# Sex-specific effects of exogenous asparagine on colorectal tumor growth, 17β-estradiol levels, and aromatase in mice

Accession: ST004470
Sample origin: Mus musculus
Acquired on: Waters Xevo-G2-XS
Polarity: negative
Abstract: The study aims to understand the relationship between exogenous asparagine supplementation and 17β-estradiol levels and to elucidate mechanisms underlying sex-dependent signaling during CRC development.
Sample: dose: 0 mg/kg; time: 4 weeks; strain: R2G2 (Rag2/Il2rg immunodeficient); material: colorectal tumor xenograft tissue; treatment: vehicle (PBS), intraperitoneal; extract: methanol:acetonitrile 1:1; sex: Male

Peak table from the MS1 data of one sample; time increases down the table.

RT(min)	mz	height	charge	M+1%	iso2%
0.74	717.470	7.6e4	1	33	-
0.74	171.137	6.9e4	1	10	-
0.74	741.468	1.8e4	-	-	-
0.74	431.290	1.8e4	-	-	-
0.74	185.042	1.6e4	-	-	-
0.74	803.563	1.5e4	-	-	-
0.74	457.307	1.4e4	1	29	-
0.74	337.060	8.6e3	-	-	-
0.74	275.162	8.4e3	-	-	-
0.74	369.298	8.0e3	-	-	-
0.75	401.246	2.7e5	1	15	-
0.75	403.262	2.1e5	1	17	-
0.75	319.226	1.6e5	1	18	-
0.75	751.509	8.9e4	1	71	26
0.75	754.536	5.3e4	1	43	-
0.75	202.061	5.0e4	-	-	-
0.75	756.546	2.2e4	-	-	-
0.75	321.239	2.2e4	1	20	-
0.75	804.551	1.8e4	-	-	-
0.75	237.110	1.6e4	-	-	-
0.75	429.274	1.3e4	-	-	-
0.75	160.050	1.3e4	-	-	-
0.75	788.520	1.1e4	-	-	-
0.75	343.225	1.0e4	-	-	-
0.75	159.054	9.7e3	-	-	-
0.75	816.512	9.2e3	-	-	-
0.75	375.230	7.2e5	1	14	-
0.75	736.519	4.6e5	1	35	11
0.75	295.226	2.0e5	1	16	-
0.75	419.256	1.7e5	1	19	-
0.75	297.241	1.6e5	1	16	-
0.75	271.226	1.6e5	1	14	-
0.75	768.514	1.5e5	-	-	-
0.75	762.533	1.4e5	1	40	-
0.75	728.523	1.2e5	1	37	-
0.75	764.542	1.2e5	-	-	-
0.75	726.506	7.9e4	-	-	-
0.75	299.257	7.1e4	1	17	-
0.75	209.154	4.8e4	1	12	-
0.75	157.122	3.8e4	-	-	-
0.75	169.120	2.0e4	-	-	-
0.75	740.513	1.9e4	-	-	-
0.75	205.120	1.4e4	-	-	-
0.75	714.499	1.0e4	-	-	-
0.75	702.527	9.3e3	-	-	-
0.75	445.270	8.2e3	-	-	-
0.76	333.256	5.8e5	1	14	-
0.76	279.054	2.3e5	-	-	-
0.76	309.169	1.5e5	1	14	-
0.76	792.492	1.0e5	-	-	-
0.76	391.224	5.7e4	-	-	-
0.76	175.016	5.3e4	-	-	-
0.76	904.617	4.1e4	1	44	-
0.76	417.241	3.4e4	-	-	-
0.76	405.275	3.3e4	-	-	-
0.76	627.497	3.3e4	1	38	14
0.76	906.627	2.4e4	1	46	-
0.76	193.158	2.1e4	-	-	-
0.76	244.037	1.5e4	-	-	-
0.76	149.034	1.1e4	-	-	-
0.76	134.006	1.1e4	-	-	-
0.76	789.528	9.7e3	-	-	-
0.76	902.600	9.5e3	1	57	-
0.76	217.027	8.8e3	-	-	-
0.76	207.137	8.7e3	-	-	-
0.76	878.598	8.7e3	-	-	-
0.76	674.507	8.4e3	1	56	22
0.76	747.518	5.7e6	1	42	10
0.76	775.547	1.8e6	-	-	-
0.76	293.173	5.2e5	1	15	-
0.76	707.484	2.6e5	1	33	7
0.76	747.794	2.2e5	-	-	-
0.76	719.486	2.1e5	1	35	-
0.76	693.469	2.1e5	1	31	6
0.76	679.455	1.7e5	1	31	7
0.76	437.266	1.5e5	1	20	-
0.76	463.281	1.3e5	1	20	-
0.76	236.103	1.2e5	-	-	-
0.76	721.498	1.0e5	1	37	12
0.76	748.010	9.9e4	-	-	-
0.76	733.499	9.1e4	1	40	-
0.76	269.210	7.2e4	1	15	-
0.76	377.245	7.1e4	-	-	-
0.76	465.297	6.7e4	1	20	-
0.76	735.513	6.7e4	-	-	-
0.76	665.438	6.5e4	1	33	-
0.76	761.528	2.9e4	-	-	-
0.76	705.469	2.9e4	-	-	-
0.76	461.265	2.9e4	-	-	-
0.76	220.145	2.6e4	-	-	-
0.76	267.195	2.1e4	-	-	-
0.76	759.516	1.6e4	1	67	-
0.76	435.250	1.4e4	-	-	-
0.76	222.157	1.3e4	-	-	-
0.76	691.452	1.2e4	1	36	-
0.76	785.539	1.0e4	-	-	-
0.76	325.272	8.8e3	-	-	-
0.76	529.302	8.4e3	-	-	-
0.77	241.179	1.0e5	1	13	-
0.77	239.164	7.0e4	-	-	-
